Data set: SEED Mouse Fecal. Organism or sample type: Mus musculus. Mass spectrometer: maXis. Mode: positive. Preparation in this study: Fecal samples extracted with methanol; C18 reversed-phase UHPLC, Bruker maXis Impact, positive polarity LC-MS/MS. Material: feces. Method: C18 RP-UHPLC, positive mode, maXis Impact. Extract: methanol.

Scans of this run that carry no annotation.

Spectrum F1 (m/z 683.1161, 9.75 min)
tall (over 30%): 683.1172 | short (up to 10%): 123.0391 137.0543 164.0798 179.0654 179.1026 181.0814 197.0750 209.0749 211.0941 221.1103 226.9498 237.1073 251.1211 253.1032 255.1177 267.1206 295.1433 329.1532 349.1973 613.3260 667.9232 668.1738 668.4272 668.6773 679.4382 679.6838 679.9340 680.1777 680.4515 681.3907 681.4537

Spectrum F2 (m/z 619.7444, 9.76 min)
tall (over 30%): 540.0024 619.7424 | medium (10 to 30%): 393.9624 415.9698 475.9919 477.9822 558.0123 | short (up to 10%): 123.0404 137.0574 158.9646 181.0809 193.0829 195.0981 197.0776 209.0755 211.0924 237.1079 248.9164 251.1221 269.9324 289.9406 313.1620 329.1531 331.9483 351.9520 353.9524 373.9602 395.9678 413.9721 416.9489 455.9832 457.9733 541.0081 616.5040 617.3041 617.4715

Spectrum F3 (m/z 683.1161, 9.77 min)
tall (over 30%): 683.1157 | short (up to 10%): 121.0600 123.0409 137.0546 179.0656 181.0807 193.0794 195.0936 197.0752 200.9473 209.0756 221.1118 226.9480 235.1264 237.1046 255.1171 277.1372 295.1464 313.1571 325.1573 329.1520 341.1506 381.1859 667.9192 668.1784 668.4323 668.6806 679.4262 679.6830 679.9312 680.1692 680.4583 681.4158

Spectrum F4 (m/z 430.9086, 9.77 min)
tall (over 30%): 90.9752 158.9614 | medium (10 to 30%): 123.0396 181.0800 184.8864 209.0742 226.9484 311.2897 429.2874 | short (up to 10%): 125.0206 132.9887 137.0536 163.1167 179.0676 223.0901 225.0681 233.1091 235.0895 239.0839 247.1655 251.0863 252.8749 317.1361 375.2454 375.3200

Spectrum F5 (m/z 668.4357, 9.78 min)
tall (over 30%): 668.4378 | short (up to 10%): 90.9773 121.0594 123.0403 153.0533 158.9626 179.0658 181.0821 193.0808 195.0970 197.0761 200.9497 207.0938 209.0730 211.0915 223.0904 226.9481 235.1243 237.1070 251.1191 255.1147 267.1138 295.1462 307.1503 323.1454 329.1520 369.1783 656.9149 665.4221

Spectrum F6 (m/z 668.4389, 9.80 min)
tall (over 30%): 668.4398 | short (up to 10%): 123.0392 137.0556 158.9619 165.0500 177.0853 179.0635 179.1018 181.0804 193.0823 195.0977 197.0730 200.9472 207.0931 209.0758 211.0883 223.0876 226.9481 237.1059 253.1032 253.1360 255.1166 267.1157 295.1452 323.1449 325.1568 329.1539 351.1738 381.1863 383.1675 656.9279 665.4354

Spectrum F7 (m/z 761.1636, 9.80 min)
tall (over 30%): 761.1641 | short (up to 10%): 123.0391 133.0847 137.0558 193.0805 209.0765 216.9181 226.9469 237.1056 253.1412 255.1189 295.1489 325.1577 387.1972 740.4542 742.2195 751.6783 757.4948 758.0204 758.4673 758.6012 758.7250 759.2959 759.3806 759.4771 759.5660 759.6189

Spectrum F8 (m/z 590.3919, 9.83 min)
tall (over 30%): 587.5419 588.5461 590.3926 | short (up to 10%): 123.0409 137.0563 153.0507 158.9605 179.0657 181.0794 184.8858 193.0806 195.0931 197.0779 209.0754 221.1066 223.0908 235.1293 237.1071 251.1232 252.8727 253.1009 255.1177 267.1174 271.1108 293.1675 320.8614 329.1554 353.1849 473.4292 529.4476 530.4617 587.3885 587.6135 588.1277 588.3098 588.4119

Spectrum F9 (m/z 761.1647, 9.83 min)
tall (over 30%): 761.1643 | short (up to 10%): 89.0591 123.0400 137.0573 181.0783 195.0972 197.0758 209.0750 226.9472 253.0998 253.1393 255.1179 267.1164 293.1360 293.1643 329.1523 717.4701 726.7189 740.4569 748.7508 751.4622 752.8439 757.4698 757.5251 758.0104 758.2448 758.3487 758.5114 758.5939 759.3633 759.4045 759.4794 759.5574 759.6377

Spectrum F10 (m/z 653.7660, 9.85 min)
tall (over 30%): 653.7640 | short (up to 10%): 123.0394 137.0546 158.9610 164.0790 181.0800 193.0798 195.0947 197.0761 200.9468 207.0936 211.0902 221.1153 235.1302 237.1051 252.8707 265.0996 279.1130 285.1242 309.1258 309.1641 313.1620 329.1484 353.1949 634.9073 635.1579 635.4062 635.6565 651.3451 651.3806

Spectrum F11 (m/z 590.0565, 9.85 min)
tall (over 30%): 587.5421 588.5460 590.0579 | short (up to 10%): 121.0598 123.0395 137.0548 153.0489 158.9628 179.0650 181.0807 184.8844 193.0771 197.0753 209.0744 211.0896 235.1283 237.1031 251.1244 252.8730 253.0994 255.1195 281.1010 313.1606 320.8573 327.1767 329.1573 341.1483 459.4128 529.4573 530.4676 587.3004 587.3453 587.4016 587.8758 588.3736 588.4222

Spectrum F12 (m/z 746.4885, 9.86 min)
tall (over 30%): 746.4891 | short (up to 10%): 123.0387 137.0555 158.9608 177.1068 181.0817 195.0976 197.0746 200.9490 211.0900 237.1081 253.1000 255.1174 329.1491 336.9234 367.1721 369.1790 726.7130 726.9718 736.5814 740.4632 743.2488 743.4022 743.4661 743.5789 743.6115 744.5245 744.6025

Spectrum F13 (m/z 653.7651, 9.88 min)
tall (over 30%): 653.7636 | short (up to 10%): 123.0396 137.0562 163.0709 179.0648 181.0804 183.0596 193.0801 195.0940 197.0744 200.9478 209.0741 211.0921 221.1124 226.9485 237.1058 253.0995 255.1170 265.1029 267.1195 271.1115 293.1293 293.1692 295.1452 307.1472 309.1602 329.1522 367.1688 369.1844 634.9056 635.1534 635.3998 651.3253 651.3975

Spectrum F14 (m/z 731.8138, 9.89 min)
tall (over 30%): 731.8126 | short (up to 10%): 123.0404 137.0552 181.0814 193.0815 195.0919 209.0751 226.9502 237.1048 253.1028 253.1355 255.1153 293.1333 329.1540 367.1731 381.1860 388.8396 427.2227 715.4497 715.7079 715.9546 728.2886 728.5974 729.3284 729.3903 729.4470 729.5634 729.6093 730.2136

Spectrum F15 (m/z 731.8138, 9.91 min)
tall (over 30%): 731.8130 | short (up to 10%): 123.0398 133.0835 137.0548 158.9626 195.0999 197.0745 209.0719 211.0919 226.9461 237.1034 239.0851 253.1019 255.1172 311.1362 320.8557 329.1501 369.1836 427.1850 427.2217 456.8359 698.4795 715.4469 715.7087 715.9500 728.4884 728.5920 728.9957 729.3214 729.3736 729.4616 729.5878 730.0061 730.1661

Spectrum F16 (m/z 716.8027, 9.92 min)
tall (over 30%): 716.8032 | short (up to 10%): 123.0396 137.0550 174.9505 179.0648 181.0803 193.0835 195.0970 197.0746 200.9489 209.0736 223.0899 237.1065 242.9352 253.1396 255.1151 310.9218 329.1526 378.9080 385.1732 669.3984 670.4054 671.4111 683.1867 702.3911 703.3978 704.4440 704.7000 713.4744 713.5535 713.5977 714.4404

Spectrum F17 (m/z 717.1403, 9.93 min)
tall (over 30%): 717.1383 | short (up to 10%): 123.0406 137.0553 197.0755 200.9509 209.0746 211.0926 221.1111 226.9476 237.1047 251.1242 267.1147 310.9231 329.1501 497.2762 669.3960 670.4017 671.4256 682.6916 682.9396 683.1849 702.4045 703.4041 704.4023 704.6883 714.5798 715.3402 715.4502 715.5463 715.5789

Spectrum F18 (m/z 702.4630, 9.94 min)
tall (over 30%): 702.4625 | medium (10 to 30%): 698.9807 699.4792 | short (up to 10%): 123.0393 137.0548 158.9612 181.0808 191.0644 193.0805 195.0949 197.0784 200.9471 209.0739 211.0888 221.1109 223.0909 226.9498 237.1058 249.1088 253.1013 255.1168 265.1367 267.1149 295.1456 311.1418 329.1535 369.1788 381.1805 682.4388 682.6823 682.9380 683.1846 683.4377 699.3434 699.9818 700.5853

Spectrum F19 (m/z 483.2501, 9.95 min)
tall (over 30%): 123.0395 181.0799 237.1068 481.2549 | medium (10 to 30%): 121.0602 137.0551 163.0704 164.0779 165.0511 179.0659 179.1017 183.0599 193.0806 195.0969 197.0746 209.0756 221.1123 223.0908 226.2122 235.0903 235.1272 251.1218 255.1176 267.1170 282.2713 293.1311 295.1519 351.1704 353.1859 483.2564 | short (up to 10%): 211.0876 237.0685 251.0875 253.1384 335.1788 423.2614

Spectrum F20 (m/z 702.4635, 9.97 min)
tall (over 30%): 702.4624 | medium (10 to 30%): 698.9827 | short (up to 10%): 123.0393 137.0549 158.9620 167.0659 179.1010 181.0807 183.0595 193.0817 197.0735 209.0768 211.0910 226.9472 237.1075 255.1149 267.1181 295.1444 311.1412 329.1470 385.1777 641.5372 671.4240 671.9257 682.4348 682.6848 682.9342 683.1921 698.4783 699.3424 699.4772 699.5488 699.9762 700.0715 700.4664 700.5652

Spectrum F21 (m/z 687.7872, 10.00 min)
tall (over 30%): 687.7870 | short (up to 10%): 123.0398 132.9846 137.0547 138.0612 164.0765 179.0655 181.0801 193.0868 195.0957 197.0756 209.0776 221.1105 226.9475 237.1066 239.0861 251.1221 253.1008 253.1398 267.1140 293.1313 311.1376 325.1696 329.1512 369.1840 399.1906 671.4260 671.6782 671.9306 672.1849 684.6292 685.3491 685.4299 685.5552 685.6213

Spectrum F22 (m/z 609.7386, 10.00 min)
tall (over 30%): 609.7388 | medium (10 to 30%): 200.9481 | short (up to 10%): 123.0395 137.0544 165.0502 165.0844 179.0668 181.0804 183.0582 193.0816 195.0966 197.0756 209.0753 211.0879 221.0715 223.0922 235.1270 237.1071 238.1101 249.1065 251.1217 253.0999 253.1335 255.1159 267.1180 277.1407 295.1489 307.1463 309.1601 321.1639 325.1579 329.1546 336.9228 349.1630 607.3573 607.4061

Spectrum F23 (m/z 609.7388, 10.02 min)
tall (over 30%): 609.7398 | medium (10 to 30%): 200.9495 | short (up to 10%): 123.0404 137.0562 139.0721 158.9616 179.0659 179.0990 181.0784 191.0643 193.0832 195.0965 197.0773 205.0812 209.0769 211.0906 226.9458 237.1071 251.1210 253.1008 255.1188 267.1187 269.1322 293.1334 293.1643 309.1681 323.1429 336.9244 351.1711 607.3017 607.4120

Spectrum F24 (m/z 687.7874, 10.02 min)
tall (over 30%): 687.7867 | short (up to 10%): 123.0409 137.0539 179.1006 181.0783 183.0576 195.0941 197.0750 209.0761 221.1123 237.1078 239.0880 251.1227 253.1007 255.1194 267.1166 269.1301 293.1308 295.1479 311.1438 329.1541 381.1851 385.1792 553.4504 627.5266 671.4281 671.6736 671.9247 672.1788 684.6231 684.9429 685.3713 685.4354 685.5639 685.6368

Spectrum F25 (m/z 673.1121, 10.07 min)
tall (over 30%): 673.1124 | medium (10 to 30%): 671.3755 | short (up to 10%): 121.0623 123.0389 125.0193 137.0549 139.0703 153.0490 179.0636 179.1033 181.0820 195.0979 197.0761 200.9490 223.0890 237.1052 239.1220 251.1214 255.1174 267.1196 271.1096 295.1476 311.1425 313.1630 329.1537 336.9255 341.1516 385.1771 638.9001 660.6746 669.9492 670.4481 670.5289 670.9495 671.5004 671.5553

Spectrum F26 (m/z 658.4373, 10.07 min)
tall (over 30%): 658.4366 | medium (10 to 30%): 638.9106 | short (up to 10%): 121.0618 123.0401 137.0552 158.9620 179.0661 181.0798 195.0959 197.0781 209.0733 211.0919 223.0925 226.9513 235.1254 237.1057 251.1224 253.1026 255.1162 279.1180 295.1486 313.1570 323.1447 329.1493 385.1766 638.4038 638.6514 639.1512 639.4088 655.3839 655.5573 656.4054 656.5291 656.5717

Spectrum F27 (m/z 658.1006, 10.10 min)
tall (over 30%): 658.1002 | short (up to 10%): 123.0388 137.0547 158.9596 177.0856 181.0789 195.0945 207.0970 209.0744 211.0875 221.1104 226.9449 237.1046 239.0862 251.1204 252.8739 253.0967 253.1346 255.1138 281.1293 295.1154 295.1498 313.1585 325.1588 329.1534 341.1515 353.1573 599.4943 638.4052 638.6564 638.9059 639.4084 655.3350 655.5480 656.4144 656.5530

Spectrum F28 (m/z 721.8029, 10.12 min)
tall (over 30%): 721.8025 | short (up to 10%): 123.0390 137.0550 174.9512 181.0805 183.0577 193.0788 197.0721 200.9478 209.0732 211.0897 221.1085 223.0889 226.9454 237.1011 251.1202 253.1003 255.1132 267.1158 329.1494 341.1485 686.1804 686.6866 707.9455 708.1943 708.4404 714.4332 718.9533 719.2053 719.2976 719.4512 719.5793 719.7025 719.9479 720.1947

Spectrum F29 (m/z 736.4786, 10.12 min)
tall (over 30%): 736.4774 | short (up to 10%): 123.0380 137.0546 181.0774 193.0788 195.0972 197.0736 200.9471 209.0755 226.9460 237.1014 253.0971 267.1146 341.1414 697.4453 718.9495 719.2042 719.4487 723.4387 725.5743 733.5568 733.6742 733.8828 734.4656 734.6853

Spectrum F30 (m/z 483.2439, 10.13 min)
tall (over 30%): 123.0387 481.2520 | medium (10 to 30%): 121.0583 137.0539 163.0692 165.0480 177.0837 179.0615 179.1000 181.0779 193.0782 195.0926 197.0750 207.0940 209.0723 221.1108 223.0873 237.1023 251.1218 277.1352 295.1455 351.1702 353.1810 | short (up to 10%): 138.0602 165.0865 221.0667 239.1203 253.0968 253.1346 263.1558 267.1132 279.1510 281.1274 293.1275 309.1645 423.2316

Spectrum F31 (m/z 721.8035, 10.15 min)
tall (over 30%): 721.8008 | short (up to 10%): 123.0381 137.0519 158.9618 179.0637 193.0789 195.0921 197.0773 200.9454 209.0734 211.0908 226.9440 237.1044 253.0975 255.1115 267.1474 311.1376 325.1546 329.1504 341.1550 385.1755 685.9358 686.1891 686.4372 707.9379 708.1880 718.9498 719.2067 719.3153 719.4539 719.5831 719.7104 719.9482 720.0524 720.1974

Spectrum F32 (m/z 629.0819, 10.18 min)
tall (over 30%): 629.0814 | short (up to 10%): 123.0381 137.0532 163.0704 179.0640 181.0791 183.0578 193.0784 195.0947 197.0740 209.0726 223.0907 226.9468 235.1233 237.1047 239.1195 251.1193 253.1341 255.1147 293.1331 295.1476 311.1370 313.1598 323.1393 329.1519 339.1335 385.1736 569.4871 571.4969 626.2972 627.3185 627.3946 627.5172

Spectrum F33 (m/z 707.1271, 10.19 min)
tall (over 30%): 707.1288 | short (up to 10%): 123.0383 132.9846 137.0540 153.0497 158.9620 177.0844 181.0799 193.0780 195.0939 197.0724 200.9477 211.0916 226.9463 235.0913 235.1275 237.1062 253.0969 255.1156 297.1256 329.1497 336.9190 385.1822 387.1918 674.9202 675.1740 675.4362 686.4228 686.6873 698.2850 703.4315 703.5465 704.5537 705.4650 705.5529

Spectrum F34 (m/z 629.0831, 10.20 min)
tall (over 30%): 629.0827 | short (up to 10%): 123.0386 137.0541 158.9634 181.0811 193.0776 195.0952 197.0739 209.0744 223.0908 226.9441 237.1036 239.0811 251.1178 253.0985 255.1166 267.1138 281.1281 293.1295 295.1468 309.1595 311.1411 323.1411 325.1584 329.1520 351.1724 571.4980 625.3952 627.3208 627.3969 627.5234

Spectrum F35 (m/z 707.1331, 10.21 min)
tall (over 30%): 707.1307 | short (up to 10%): 123.0389 137.0532 158.9614 181.0780 197.0771 200.9465 209.0719 221.1098 223.0893 226.9460 237.1030 255.1151 269.1315 271.1142 309.1235 329.1469 336.9184 341.1553 345.1439 403.1896 663.9158 671.3746 672.3770 673.3792 675.4348 686.4363 686.6960 687.4430 703.5458 704.4002 704.5850 705.3958 705.4342 705.4802 705.5535

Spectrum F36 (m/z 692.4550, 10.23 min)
tall (over 30%): 692.4549 | short (up to 10%): 90.9756 121.0621 123.0392 137.0540 158.9595 177.0852 179.0636 181.0805 183.0604 193.0807 195.0944 197.0741 200.9474 209.0735 211.0905 216.9180 221.1100 223.0908 226.9463 237.1036 251.1217 255.1150 329.1520 385.1755 387.1964 403.1895 629.5349 674.9319 675.1749 675.4311 689.3546 689.4991 689.5484 690.5601 690.7985

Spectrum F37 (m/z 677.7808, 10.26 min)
tall (over 30%): 677.7811 | medium (10 to 30%): 200.9484 675.4332 | short (up to 10%): 123.0385 137.0549 153.0464 158.9601 181.0798 183.0602 195.0946 197.0758 209.0738 211.0910 221.1099 226.9456 235.1230 237.1044 251.1212 255.1156 277.1364 293.1308 329.1534 336.9229 341.1528 387.1807 641.9084 642.1605 663.9214 664.1759 664.4283 674.9283 675.1818 675.3812 675.5666 675.6788 675.9379

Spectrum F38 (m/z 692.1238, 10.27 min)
tall (over 30%): 692.1226 | short (up to 10%): 123.0388 132.9834 137.0538 158.9601 165.0480 179.0986 181.0800 193.0796 195.0954 197.0781 200.9459 209.0739 211.0918 216.9173 221.1118 226.9466 237.1047 239.0863 253.0992 255.1163 261.1057 313.1573 327.1418 329.1503 351.1413 385.1718 387.1913 403.1951 652.9115 674.9237 689.3669 689.4346 689.5574 689.6863 690.5567

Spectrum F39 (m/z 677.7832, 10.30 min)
tall (over 30%): 677.7802 | medium (10 to 30%): 200.9483 | short (up to 10%): 90.9748 123.0394 137.0545 175.0294 179.0648 181.0794 189.0497 193.0775 195.0943 197.0744 209.0800 223.0937 226.9480 235.0888 237.1035 283.1097 329.1543 336.9227 359.1678 363.1726 367.1655 369.1807 371.1609 642.1652 642.6691 663.9284 664.1734 674.5624 674.9312 675.1776 675.3068 675.3555 675.4316 675.5012

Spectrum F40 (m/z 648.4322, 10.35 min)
tall (over 30%): 648.4311 | short (up to 10%): 123.0395 137.0546 138.0619 158.9588 179.0620 181.0798 193.0789 195.0965 197.0753 209.0764 211.0914 226.9497 235.1281 237.1068 238.1067 251.1200 253.0990 253.1344 255.1163 295.1472 325.1541 329.1526 341.1522 343.1679 403.1845 557.4832 585.5101 630.8992 631.1520 631.4025 645.3174 645.4259 645.4848 645.5324 646.5277
